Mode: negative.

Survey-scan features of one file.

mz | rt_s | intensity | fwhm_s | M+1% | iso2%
465.337 | 958 | 4.9e1 | 11 | - | -
454.338 | 958 | 4.1e1 | 4 | - | -
197.864 | 958 | 1.5e1 | 6 | - | -
1105.868 | 959 | 3.2e1 | 3 | - | -
1134.850 | 959 | 2.7e1 | 5 | - | -
184.865 | 959 | 3.8e1 | 22 | - | -
627.442 | 959 | 2.9e1 | 13 | - | -
466.343 | 959 | 2.6e1 | 2 | - | -
437.337 | 959 | 2.3e1 | 4 | - | -
981.782 | 959 | 1.8e1 | 4 | 82 | -
144.924 | 960 | 4.9e1 | 14 | - | -
707.462 | 960 | 4.0e1 | 9 | - | -
697.501 | 960 | 3.8e1 | 5 | - | -
118.929 | 960 | 3.5e1 | 8 | - | -
916.674 | 960 | 1.5e1 | 3 | - | -
684.497 | 961 | 3.8e1 | 3 | - | -
807.613 | 961 | 2.0e1 | 5 | - | -
299.782 | 961 | 1.0e1 | 3 | - | -
925.222 | 962 | 3.0e1 | 26 | - | -
993.775 | 962 | 1.6e1 | 6 | - | -
216.854 | 962 | 4.6e1 | 5 | - | -
174.869 | 962 | 2.3e1 | 11 | - | -
705.474 | 962 | 2.0e1 | 3 | - | -
102.938 | 963 | 2.3e1 | 4 | - | -
712.492 | 963 | 1.6e1 | 5 | - | -
739.482 | 963 | 1.5e1 | 6 | - | -
485.275 | 963 | 3.8e1 | 4 | - | -
572.418 | 963 | 2.8e1 | 4 | - | -
113.928 | 964 | 5.6e1 | 70 | - | -
134.896 | 964 | 2.9e1 | 33 | - | -
145.925 | 964 | 1.9e1 | 3 | - | -
183.859 | 964 | 1.9e1 | 7 | - | -
997.799 | 964 | 1.1e1 | 4 | - | -
222.843 | 964 | 1.7e1 | 8 | - | -
691.523 | 964 | 1.6e1 | 7 | - | -
515.313 | 965 | 2.7e1 | 4 | - | -
1033.791 | 965 | 1.9e1 | 4 | - | -
698.494 | 965 | 1.8e1 | 3 | - | -
214.859 | 965 | 1.0e1 | 7 | - | -
521.320 | 965 | 4.1e1 | 6 | - | -
184.860 | 965 | 3.7e1 | 4 | - | -
710.481 | 965 | 3.4e1 | 16 | - | -
283.785 | 966 | 1.7e1 | 5 | - | -
525.357 | 966 | 1.4e1 | 4 | - | -
201.859 | 966 | 5.0e1 | 18 | - | -
701.501 | 966 | 1.4e1 | 4 | - | -
919.678 | 966 | 9.1e0 | 4 | - | -
806.610 | 967 | 3.1e1 | 14 | - | -
424.375 | 967 | 2.7e1 | 5 | - | -
963.763 | 967 | 1.9e1 | 3 | - | -
790.209 | 967 | 7.1e0 | 5 | - | -
1091.840 | 967 | 1.8e1 | 13 | - | -
325.179 | 967 | 1.4e1 | 5 | - | -
1296.883 | 967 | 1.2e1 | 5 | - | -
465.330 | 968 | 4.9e1 | 6 | - | -
274.781 | 968 | 1.8e1 | 6 | - | -
144.925 | 968 | 4.9e1 | 31 | - | -
925.234 | 968 | 3.8e1 | 6 | - | -
114.936 | 968 | 3.1e1 | 8 | - | -
1101.830 | 968 | 1.6e1 | 4 | - | -
486.287 | 969 | 1.5e1 | 6 | - | -
760.586 | 969 | 1.4e1 | 4 | - | -
657.390 | 969 | 1.2e1 | 4 | - | -
1066.751 | 969 | 1.1e1 | 3 | - | -
967.795 | 969 | 4.4e1 | 6 | - | -
1106.861 | 970 | 3.5e1 | 5 | - | -
197.861 | 970 | 1.7e1 | 9 | - | -
789.198 | 970 | 1.4e1 | 2 | - | -
438.337 | 970 | 9.5e0 | 6 | - | -
684.497 | 970 | 6.0e1 | 6 | - | -
759.581 | 970 | 1.7e1 | 4 | - | -
846.623 | 970 | 1.2e1 | 5 | - | -
686.482 | 971 | 2.1e1 | 4 | - | -
805.613 | 972 | 5.9e1 | 10 | - | -
951.769 | 972 | 2.9e1 | 7 | - | -
1122.844 | 972 | 1.9e1 | 6 | - | -
274.789 | 972 | 1.1e1 | 7 | - | -
114.937 | 973 | 3.6e1 | 10 | - | -
710.468 | 973 | 3.1e1 | 7 | - | -
916.668 | 973 | 2.1e1 | 12 | - | -
952.806 | 973 | 1.5e1 | 6 | - | -
183.859 | 973 | 1.4e1 | 5 | - | -
983.795 | 973 | 8.9e0 | 4 | - | -
698.476 | 974 | 2.2e1 | 5 | - | -
283.775 | 974 | 1.5e1 | 4 | - | -
615.372 | 974 | 9.1e0 | 5 | - | -
953.768 | 974 | 1.4e1 | 4 | - | -
1107.843 | 975 | 2.4e1 | 6 | - | -
101.933 | 975 | 5.9e1 | 94 | - | -
697.495 | 975 | 5.0e1 | 7 | - | -
466.328 | 975 | 2.7e1 | 4 | - | -
222.841 | 975 | 2.0e1 | 3 | - | -
1136.860 | 976 | 1.9e1 | 5 | - | -
711.511 | 976 | 3.7e1 | 7 | - | -
198.867 | 976 | 1.8e1 | 9 | - | -
872.652 | 976 | 1.0e1 | 4 | - | -
1702.183 | 976 | 8.1e0 | 5 | - | -
1133.839 | 977 | 4.5e1 | 2 | - | -
915.673 | 977 | 3.6e1 | 11 | - | -
216.850 | 977 | 2.7e1 | 5 | - | -
1033.781 | 977 | 1.8e1 | 5 | - | -
283.781 | 977 | 1.7e1 | 5 | - | -
980.794 | 977 | 5.9e1 | 7 | 58 | -
222.838 | 977 | 1.4e1 | 5 | - | -
968.801 | 978 | 1.8e1 | 2 | - | -
819.603 | 978 | 1.2e1 | 4 | - | -
126.931 | 978 | 9.1e0 | 6 | - | -
1134.861 | 979 | 4.3e1 | 5 | - | -
929.686 | 979 | 2.0e1 | 4 | - | -
831.639 | 979 | 1.7e1 | 3 | - | -
1001.275 | 979 | 1.3e1 | 5 | - | -
817.540 | 979 | 1.2e1 | 5 | - | -
656.498 | 979 | 5.8e1 | 4 | - | -
707.468 | 979 | 2.9e1 | 15 | - | -
102.934 | 979 | 2.3e1 | 6 | - | -
699.513 | 979 | 1.7e1 | 3 | - | -
145.927 | 979 | 1.1e1 | 3 | - | -
453.340 | 980 | 4.1e1 | 4 | - | -
759.606 | 980 | 2.2e1 | 5 | - | -
467.342 | 980 | 2.0e1 | 8 | - | -
543.421 | 980 | 1.3e1 | 3 | - | -
1102.817 | 980 | 1.1e1 | 7 | - | -
1145.864 | 980 | 9.1e0 | 6 | - | -
716.501 | 981 | 1.1e1 | 5 | - | -
518.960 | 981 | 1.0e1 | 5 | - | -
681.447 | 981 | 6.2e1 | 14 | - | -
845.609 | 981 | 3.5e1 | 5 | 63 | -
1142.828 | 981 | 1.5e1 | 4 | - | -
1133.839 | 982 | 5.6e1 | 5 | - | -
445.086 | 982 | 5.4e1 | 4 | - | -
806.615 | 982 | 4.1e1 | 9 | - | -
697.487 | 982 | 3.7e1 | 4 | - | -
409.280 | 982 | 2.7e1 | 5 | - | -
1035.733 | 982 | 1.0e1 | 4 | - | -
1171.866 | 982 | 9.1e0 | 4 | - | -
220.835 | 982 | 6.1e0 | 4 | - | -
160.916 | 983 | 1.2e1 | 4 | - | -
705.483 | 984 | 5.6e1 | 11 | 56 | -
709.466 | 984 | 4.8e1 | 5 | - | -
766.426 | 984 | 2.0e1 | 2 | - | -
1001.266 | 984 | 1.6e1 | 4 | - | -
1099.839 | 984 | 1.3e1 | 4 | - | -
102.938 | 984 | 2.7e1 | 3 | - | -
953.802 | 984 | 1.3e1 | 7 | - | -
783.417 | 985 | 3.6e1 | 3 | 42 | -
325.180 | 985 | 1.3e1 | 4 | - | -
1223.845 | 985 | 1.2e1 | 6 | - | -
655.490 | 985 | 4.2e1 | 3 | - | -
697.494 | 985 | 3.2e1 | 3 | - | -
118.928 | 985 | 1.7e1 | 6 | - | -
998.798 | 986 | 1.2e1 | 4 | - | -
981.794 | 986 | 3.6e1 | 3 | - | -
916.649 | 986 | 2.0e1 | 8 | - | -
968.785 | 986 | 2.0e1 | 5 | - | -
1141.840 | 986 | 1.6e1 | 5 | - | -
686.501 | 987 | 6.0e1 | 4 | - | -
198.865 | 987 | 2.3e1 | 3 | - | -
915.690 | 987 | 2.6e1 | 5 | - | -
293.180 | 988 | 2.2e1 | 4 | - | -
968.801 | 988 | 2.1e1 | 4 | - | -
1147.870 | 988 | 2.0e1 | 5 | - | -
216.861 | 988 | 1.4e1 | 5 | - | -
994.777 | 988 | 1.1e1 | 9 | - | -
1225.871 | 988 | 2.4e1 | 4 | - | -
926.202 | 988 | 1.4e1 | 6 | - | -
637.143 | 988 | 1.0e1 | 6 | - | -
831.614 | 989 | 2.4e1 | 3 | - | -
782.402 | 989 | 2.0e1 | 5 | - | -
1700.209 | 989 | 1.3e1 | 6 | - | -
669.508 | 990 | 3.0e1 | 3 | - | -
1295.874 | 990 | 1.3e1 | 4 | - | -
998.774 | 990 | 1.2e1 | 4 | - | -
1013.785 | 990 | 1.0e1 | 3 | - | -
789.209 | 990 | 1.1e1 | 4 | - | -
887.669 | 991 | 3.9e1 | 4 | - | -
951.772 | 991 | 3.8e1 | 9 | - | -
325.187 | 991 | 1.6e1 | 5 | - | -
1145.809 | 991 | 1.5e1 | 7 | - | -
118.930 | 991 | 1.5e1 | 4 | - | -
198.863 | 991 | 1.2e1 | 3 | - | -
709.478 | 991 | 3.8e1 | 6 | - | -
981.777 | 991 | 3.5e1 | 4 | - | -
929.704 | 991 | 1.5e1 | 5 | - | -
132.924 | 991 | 9.1e0 | 4 | - | -
1049.767 | 992 | 2.0e1 | 3 | - | -
1175.798 | 992 | 1.8e1 | 4 | - | -
509.349 | 992 | 1.7e1 | 4 | - | -
1147.856 | 992 | 3.1e1 | 3 | - | -
216.855 | 992 | 1.8e1 | 6 | - | -
1033.750 | 992 | 1.8e1 | 8 | - | -
714.501 | 992 | 1.5e1 | 5 | - | -
423.321 | 993 | 4.4e1 | 6 | - | -
485.286 | 993 | 3.5e1 | 15 | - | -
1007.770 | 993 | 2.0e1 | 4 | - | -
123.908 | 993 | 1.4e1 | 6 | - | -
293.177 | 994 | 2.6e1 | 6 | - | -
1131.847 | 994 | 2.2e1 | 4 | 64 | -
1167.867 | 994 | 1.9e1 | 5 | - | -
930.688 | 994 | 1.3e1 | 6 | - | -
681.463 | 995 | 4.1e1 | 3 | - | -
466.330 | 995 | 2.9e1 | 6 | - | -
1090.844 | 995 | 1.4e1 | 3 | - | -
807.631 | 995 | 2.5e1 | 8 | - | -
1115.815 | 995 | 1.7e1 | 2 | - | -
899.688 | 995 | 1.5e1 | 5 | - | -
1281.923 | 996 | 1.8e1 | 5 | - | -
123.903 | 996 | 1.2e1 | 4 | - | -
1135.833 | 996 | 5.7e1 | 6 | - | -
184.868 | 996 | 2.1e1 | 4 | - | -
1296.958 | 996 | 2.1e1 | 3 | - | -
1092.855 | 996 | 1.9e1 | 8 | - | -
118.927 | 996 | 1.7e1 | 4 | - | -
657.418 | 997 | 3.3e1 | 5 | - | -
1049.758 | 997 | 2.2e1 | 3 | - | -
919.684 | 997 | 1.7e1 | 6 | - | -
691.516 | 997 | 1.6e1 | 4 | - | -
845.606 | 997 | 5.7e1 | 12 | - | -
293.181 | 997 | 3.4e1 | 6 | - | -
904.664 | 997 | 2.6e1 | 5 | - | -
1297.908 | 997 | 1.9e1 | 6 | - | -
1700.215 | 997 | 1.6e1 | 6 | - | -
1019.751 | 997 | 1.4e1 | 3 | - | -
712.499 | 998 | 6.0e1 | 9 | - | -
806.613 | 998 | 4.1e1 | 5 | - | -
423.317 | 998 | 3.4e1 | 3 | - | -
925.195 | 998 | 2.9e1 | 3 | - | -
1136.864 | 998 | 2.6e1 | 5 | - | -
1298.960 | 998 | 1.2e1 | 4 | - | -
495.334 | 998 | 3.0e1 | 4 | - | -
886.678 | 998 | 1.5e1 | 4 | - | -
466.345 | 999 | 3.1e1 | 4 | - | -
713.492 | 999 | 2.9e1 | 5 | - | -
1149.861 | 999 | 2.5e1 | 4 | - | -
968.776 | 999 | 3.0e1 | 4 | - | -
897.716 | 999 | 1.3e1 | 5 | - | -
114.936 | 1000 | 2.6e1 | 12 | - | -
1021.766 | 1000 | 2.2e1 | 5 | - | -
1267.943 | 1000 | 1.8e1 | 5 | - | -
951.781 | 1000 | 5.5e1 | 7 | - | -
806.623 | 1000 | 4.1e1 | 14 | - | -
655.482 | 1000 | 3.6e1 | 5 | - | -
889.696 | 1000 | 3.1e1 | 5 | - | -
1141.838 | 1000 | 2.8e1 | 3 | - | -
134.896 | 1000 | 2.7e1 | 8 | - | -
916.669 | 1000 | 2.5e1 | 3 | - | -
102.934 | 1000 | 1.4e1 | 9 | - | -
1283.960 | 1001 | 1.9e1 | 9 | - | -
983.770 | 1001 | 1.6e1 | 4 | - | -
1158.837 | 1001 | 1.2e1 | 5 | - | -
1092.838 | 1001 | 2.7e1 | 5 | - | -
713.180 | 1001 | 2.6e1 | 6 | 57 | -
994.763 | 1001 | 2.3e1 | 4 | - | -
1211.891 | 1001 | 2.3e1 | 5 | - | -
1195.840 | 1001 | 2.2e1 | 4 | - | -
182.989 | 1001 | 1.9e1 | 9 | - | -
571.354 | 1002 | 1.1e1 | 5 | - | -
846.606 | 1002 | 5.0e1 | 2 | - | -
925.236 | 1002 | 3.3e1 | 7 | - | -
1048.762 | 1002 | 3.0e1 | 7 | - | -
628.460 | 1002 | 1.7e1 | 4 | - | -
1147.869 | 1003 | 4.5e1 | 5 | - | -
1007.760 | 1003 | 2.7e1 | 5 | - | -
1149.784 | 1003 | 2.5e1 | 3 | - | -
557.360 | 1003 | 2.3e1 | 3 | - | -
1129.818 | 1003 | 2.0e1 | 6 | - | -
167.881 | 1003 | 1.3e1 | 3 | - | -
118.930 | 1003 | 1.2e1 | 4 | - | -
125.900 | 1003 | 1.2e1 | 3 | - | -
669.504 | 1003 | 5.1e1 | 10 | - | -
1103.832 | 1003 | 2.8e1 | 5 | - | -
1161.860 | 1003 | 2.8e1 | 6 | - | -
123.907 | 1003 | 1.0e1 | 4 | - | -
1136.844 | 1004 | 3.7e1 | 6 | 75 | -
485.279 | 1004 | 3.9e1 | 7 | 43 | -
1117.818 | 1004 | 1.8e1 | 4 | - | -
900.688 | 1004 | 1.6e1 | 3 | - | -
1034.735 | 1005 | 2.9e1 | 3 | - | -
1239.877 | 1005 | 2.4e1 | 6 | - | -
871.643 | 1005 | 2.3e1 | 3 | - | -
409.276 | 1005 | 1.5e1 | 4 | - | -
831.614 | 1005 | 3.5e1 | 6 | - | -
1130.810 | 1005 | 1.7e1 | 3 | - | -
1227.895 | 1006 | 1.2e1 | 4 | - | -
915.670 | 1006 | 4.7e1 | 5 | - | -
993.759 | 1006 | 3.5e1 | 7 | - | -
712.501 | 1006 | 2.3e1 | 3 | - | -
114.937 | 1006 | 2.1e1 | 3 | - | -
983.803 | 1006 | 1.4e1 | 4 | - | -
1080.778 | 1006 | 1.3e1 | 2 | - | -
1104.822 | 1007 | 2.4e1 | 4 | - | -
199.853 | 1007 | 3.5e1 | 12 | - | -
395.252 | 1007 | 2.1e1 | 3 | - | -
1090.827 | 1008 | 4.2e1 | 13 | - | -
1063.803 | 1008 | 3.2e1 | 5 | - | -
144.927 | 1008 | 3.0e1 | 3 | - | -
1093.800 | 1008 | 2.5e1 | 8 | - | -
1079.787 | 1008 | 2.2e1 | 3 | - | -
182.989 | 1008 | 1.9e1 | 7 | - | -
817.581 | 1008 | 1.7e1 | 5 | - | -
1156.834 | 1008 | 1.5e1 | 3 | - | -
466.328 | 1008 | 3.8e1 | 9 | - | -
1162.847 | 1008 | 2.8e1 | 6 | - | -
926.218 | 1008 | 2.3e1 | 10 | - | -
998.792 | 1008 | 1.9e1 | 4 | - | -
919.667 | 1009 | 2.9e1 | 6 | - | -
1064.759 | 1009 | 2.8e1 | 3 | - | -
1297.948 | 1009 | 2.5e1 | 6 | - | -
1309.955 | 1009 | 2.0e1 | 6 | - | -
819.599 | 1009 | 1.8e1 | 7 | - | -
1148.851 | 1009 | 6.0e1 | 13 | - | -
1239.884 | 1009 | 2.2e1 | 3 | - | -
438.350 | 1009 | 1.8e1 | 7 | - | -
1197.901 | 1010 | 3.1e1 | 7 | - | -
1001.780 | 1010 | 1.4e1 | 4 | - | -
655.500 | 1010 | 3.8e1 | 5 | - | -
1701.189 | 1010 | 3.1e1 | 14 | - | -
885.667 | 1010 | 2.4e1 | 3 | - | -
1158.865 | 1010 | 2.1e1 | 2 | - | -
1151.808 | 1010 | 1.9e1 | 4 | - | -
1324.911 | 1010 | 1.1e1 | 3 | - | -
1136.862 | 1011 | 5.4e1 | 8 | - | -
760.607 | 1011 | 2.9e1 | 5 | - | -
994.770 | 1011 | 2.9e1 | 9 | - | -
899.684 | 1011 | 2.4e1 | 3 | - | -
933.666 | 1011 | 2.4e1 | 6 | - | -
409.276 | 1011 | 2.0e1 | 3 | - | -
325.188 | 1011 | 1.7e1 | 4 | - | -
482.331 | 1011 | 1.5e1 | 4 | - | -
807.616 | 1011 | 3.2e1 | 4 | - | -
931.677 | 1011 | 2.9e1 | 8 | - | -
1064.782 | 1011 | 2.7e1 | 3 | - | -
1339.021 | 1011 | 2.2e1 | 7 | 106 | -
983.790 | 1011 | 2.1e1 | 4 | - | -
996.765 | 1011 | 2.0e1 | 4 | - | -
685.499 | 1012 | 5.2e1 | 5 | - | -
466.339 | 1012 | 5.2e1 | 9 | - | -
1131.825 | 1012 | 4.5e1 | 10 | - | -
711.495 | 1012 | 3.9e1 | 5 | 67 | -
999.782 | 1012 | 3.3e1 | 3 | - | -
920.682 | 1012 | 3.2e1 | 6 | - | -
1700.189 | 1012 | 3.1e1 | 9 | - | -
1162.886 | 1012 | 3.0e1 | 9 | - | -
924.681 | 1012 | 2.6e1 | 10 | - | -
557.363 | 1012 | 2.6e1 | 4 | - | -
822.624 | 1012 | 1.8e1 | 7 | - | -
201.860 | 1012 | 1.6e1 | 9 | - | -
968.812 | 1012 | 5.2e1 | 10 | - | -
383.189 | 1012 | 3.8e1 | 3 | - | -
925.214 | 1012 | 3.2e1 | 5 | - | -
691.518 | 1012 | 2.4e1 | 6 | - | -
873.663 | 1013 | 4.9e1 | 5 | - | -
1092.832 | 1013 | 4.6e1 | 4 | 79 | -
963.770 | 1013 | 4.3e1 | 6 | - | -
1282.932 | 1013 | 3.4e1 | 7 | - | -
613.445 | 1013 | 3.1e1 | 4 | - | -
1137.854 | 1013 | 3.0e1 | 4 | - | -
1210.867 | 1013 | 2.9e1 | 6 | - | -
1268.941 | 1013 | 2.8e1 | 5 | - | -
1145.860 | 1013 | 2.7e1 | 5 | - | -
1050.784 | 1013 | 2.4e1 | 5 | - | -
1253.909 | 1013 | 2.0e1 | 4 | - | -
806.625 | 1013 | 5.3e1 | 12 | - | -
789.547 | 1013 | 4.3e1 | 4 | - | -
1048.785 | 1013 | 3.3e1 | 9 | - | -
1014.809 | 1013 | 1.7e1 | 6 | - | -
997.777 | 1014 | 3.1e1 | 9 | - | -
1129.821 | 1014 | 2.5e1 | 4 | - | -
1087.813 | 1014 | 2.0e1 | 7 | - | -
889.699 | 1014 | 6.2e1 | 5 | - | -
117.924 | 1014 | 5.4e1 | 2 | - | -
1033.777 | 1014 | 5.0e1 | 16 | - | -
1211.872 | 1014 | 3.1e1 | 6 | - | -
897.708 | 1014 | 2.8e1 | 3 | 48 | -
1223.871 | 1014 | 2.4e1 | 5 | - | -
1176.849 | 1014 | 2.3e1 | 9 | - | -
978.788 | 1014 | 2.1e1 | 5 | - | -
823.591 | 1014 | 1.5e1 | 9 | - | -
1101.808 | 1015 | 4.7e1 | 4 | - | -
1047.789 | 1015 | 3.9e1 | 4 | - | -
1351.971 | 1015 | 2.6e1 | 11 | - | -
1298.930 | 1015 | 2.3e1 | 6 | - | -
1195.881 | 1015 | 2.3e1 | 3 | - | -
1019.747 | 1015 | 2.2e1 | 3 | - | -
921.696 | 1015 | 2.2e1 | 5 | - | -
1227.888 | 1015 | 1.8e1 | 5 | - | -
114.939 | 1015 | 1.7e1 | 3 | - | -
1281.922 | 1016 | 2.9e1 | 4 | - | -
713.171 | 1016 | 2.7e1 | 13 | - | -
144.928 | 1016 | 2.4e1 | 3 | - | -
831.616 | 1016 | 2.9e1 | 8 | - | -
1162.862 | 1016 | 2.7e1 | 3 | - | -
1100.801 | 1016 | 2.4e1 | 9 | - | -
685.492 | 1017 | 4.6e1 | 4 | - | -
925.230 | 1017 | 2.8e1 | 6 | - | -
1155.852 | 1017 | 2.4e1 | 8 | - | -
1065.806 | 1017 | 2.1e1 | 5 | - | -
1001.593 | 1017 | 2.0e1 | 6 | - | -
1088.801 | 1017 | 1.8e1 | 11 | - | -
1138.852 | 1017 | 1.5e1 | 4 | - | -
1173.775 | 1017 | 1.2e1 | 4 | - | -
